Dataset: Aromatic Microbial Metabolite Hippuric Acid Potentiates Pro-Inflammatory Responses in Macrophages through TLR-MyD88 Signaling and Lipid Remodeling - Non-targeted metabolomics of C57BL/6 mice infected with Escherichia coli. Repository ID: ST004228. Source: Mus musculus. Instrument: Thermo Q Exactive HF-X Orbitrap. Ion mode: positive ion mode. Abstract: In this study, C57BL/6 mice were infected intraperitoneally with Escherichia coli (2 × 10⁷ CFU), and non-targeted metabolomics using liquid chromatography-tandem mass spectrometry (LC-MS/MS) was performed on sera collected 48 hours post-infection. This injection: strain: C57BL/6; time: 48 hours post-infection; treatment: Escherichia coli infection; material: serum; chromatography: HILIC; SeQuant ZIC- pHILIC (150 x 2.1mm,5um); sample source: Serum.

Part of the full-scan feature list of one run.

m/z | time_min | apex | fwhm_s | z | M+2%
199.1082 | 3.03 | 3.2e5 | 13 | - | -
151.0619 | 3.05 | 6.4e6 | 9 | 1 | -
217.1188 | 3.05 | 3.4e6 | 11 | 1 | -
117.0549 | 3.05 | 5.4e5 | 9 | - | -
124.0873 | 3.05 | 5.0e5 | 15 | - | -
146.9807 | 3.05 | 4.8e5 | 121 | - | -
142.0867 | 3.07 | 2.6e6 | 8 | - | -
302.1239 | 3.07 | 4.2e5 | 12 | - | -
436.1608 | 3.07 | 3.5e5 | 12 | - | -
102.0553 | 3.09 | 1.3e6 | 10 | - | -
146.0604 | 3.09 | 8.9e5 | 12 | - | -
192.0660 | 3.11 | 1.4e6 | 10 | - | -
181.0533 | 3.11 | 3.1e5 | 10 | - | -
234.1341 | 3.13 | 2.7e6 | 25 | 1 | -
215.1031 | 3.13 | 3.0e5 | 25 | - | -
134.0274 | 3.15 | 4.0e5 | 13 | - | -
75.0555 | 3.16 | 3.5e5 | 112 | - | -
132.0659 | 3.18 | 5.2e6 | 13 | 1 | -
180.0885 | 3.18 | 9.3e5 | 11 | - | -
168.0693 | 3.18 | 3.4e5 | 109 | - | -
74.0603 | 3.20 | 6.1e6 | 8 | - | -
302.1967 | 3.20 | 1.9e6 | 16 | 1 | -
90.0553 | 3.20 | 1.5e6 | 17 | - | -
304.2124 | 3.20 | 5.6e5 | 13 | - | -
246.1705 | 3.22 | 6.4e6 | 7 | 1 | -
171.1132 | 3.22 | 5.7e6 | 37 | - | -
176.0381 | 3.22 | 5.4e5 | 16 | - | -
113.0713 | 3.24 | 4.2e5 | 17 | - | -
79.0215 | 3.24 | 3.4e5 | 126 | - | -
236.1133 | 3.24 | 3.2e5 | 85 | - | -
154.0502 | 3.26 | 3.0e6 | 33 | - | -
165.0551 | 3.26 | 4.9e5 | 13 | - | -
283.1406 | 3.26 | 2.9e5 | 19 | - | -
136.0761 | 3.28 | 3.5e6 | 13 | 1 | -
182.0817 | 3.28 | 1.4e6 | 12 | - | -
225.0956 | 3.28 | 9.7e5 | 12 | - | -
178.0868 | 3.28 | 9.2e5 | 12 | - | -
323.1817 | 3.28 | 4.5e5 | 18 | - | -
220.1237 | 3.28 | 4.5e5 | 25 | - | -
300.2024 | 3.28 | 4.2e5 | 33 | - | -
123.0445 | 3.28 | 3.5e5 | 16 | - | -
111.0444 | 3.28 | 3.0e5 | 111 | - | -
220.1121 | 3.30 | 6.7e5 | 12 | - | -
324.0921 | 3.30 | 5.7e5 | 16 | - | -
213.0953 | 3.30 | 3.9e5 | 26 | - | -
242.1003 | 3.31 | 1.6e6 | 21 | - | -
246.1149 | 3.31 | 9.3e5 | 18 | - | -
55.0288 | 3.31 | 8.1e5 | 18 | - | -
331.1553 | 3.31 | 3.4e5 | 12 | - | -
202.1079 | 3.33 | 3.3e6 | 19 | - | -
184.0973 | 3.33 | 1.5e6 | 19 | 1 | -
332.1516 | 3.33 | 1.2e6 | 12 | 1 | -
240.0719 | 3.33 | 1.0e6 | 16 | - | -
55.0292 | 3.33 | 6.5e5 | 19 | - | -
137.0462 | 3.33 | 5.1e5 | 16 | - | -
177.1126 | 3.33 | 3.0e5 | 62 | - | -
227.1031 | 3.33 | 2.9e5 | 83 | - | -
171.0769 | 3.35 | 5.3e6 | 6 | - | -
168.0330 | 3.35 | 1.7e6 | 15 | - | -
126.0223 | 3.35 | 1.4e6 | 17 | - | -
332.1860 | 3.35 | 2.9e5 | 109 | - | -
245.1185 | 3.35 | 2.9e5 | 18 | - | -
185.0596 | 3.35 | 2.8e5 | 13 | - | -
220.1129 | 3.37 | 5.7e5 | 13 | - | -
212.0895 | 3.37 | 4.2e5 | 20 | - | -
383.2181 | 3.37 | 3.2e5 | 108 | - | -
420.3195 | 3.39 | 4.4e5 | 111 | - | -
221.1156 | 3.39 | 3.3e5 | 17 | - | -
160.0608 | 3.43 | 8.1e5 | 19 | - | -
190.0150 | 3.43 | 3.3e5 | 18 | - | -
173.0674 | 3.45 | 1.4e6 | 15 | - | -
130.0615 | 3.46 | 3.2e5 | 16 | - | -
171.1132 | 3.50 | 5.8e6 | 11 | - | -
220.1368 | 3.50 | 1.5e6 | 25 | 1 | -
318.1359 | 3.50 | 5.5e5 | 21 | - | -
212.0594 | 3.50 | 4.1e5 | 16 | - | -
327.0086 | 3.50 | 3.4e5 | 174 | - | -
168.1235 | 3.52 | 6.3e6 | 11 | - | -
203.1107 | 3.52 | 5.0e5 | 28 | - | -
240.1023 | 3.58 | 8.1e5 | 20 | - | -
168.1234 | 3.59 | 5.8e6 | 4 | - | -
130.0866 | 3.59 | 2.1e6 | 38 | - | -
212.0907 | 3.59 | 3.1e5 | 11 | - | -
239.1395 | 3.61 | 6.6e6 | 24 | - | -
146.0815 | 3.61 | 5.9e6 | 13 | - | -
139.0505 | 3.61 | 4.9e6 | 7 | - | -
437.1318 | 3.61 | 8.7e5 | 26 | - | -
338.3421 | 3.61 | 4.4e5 | 112 | 1 | -
176.0710 | 3.61 | 3.1e5 | 12 | - | -
122.0240 | 3.63 | 3.2e5 | 15 | - | -
228.1963 | 3.63 | 3.2e5 | 112 | - | -
86.0603 | 3.67 | 6.1e6 | 22 | - | -
168.1235 | 3.67 | 6.1e6 | 10 | - | -
139.0506 | 3.67 | 5.6e6 | 8 | 1 | -
140.0346 | 3.67 | 1.2e6 | 12 | - | -
195.1021 | 3.67 | 3.3e5 | 20 | - | -
146.0816 | 3.69 | 6.4e6 | 9 | 1 | -
124.0397 | 3.69 | 5.9e6 | 39 | - | -
255.1231 | 3.69 | 3.7e5 | 17 | - | -
195.1232 | 3.73 | 6.6e6 | 39 | - | -
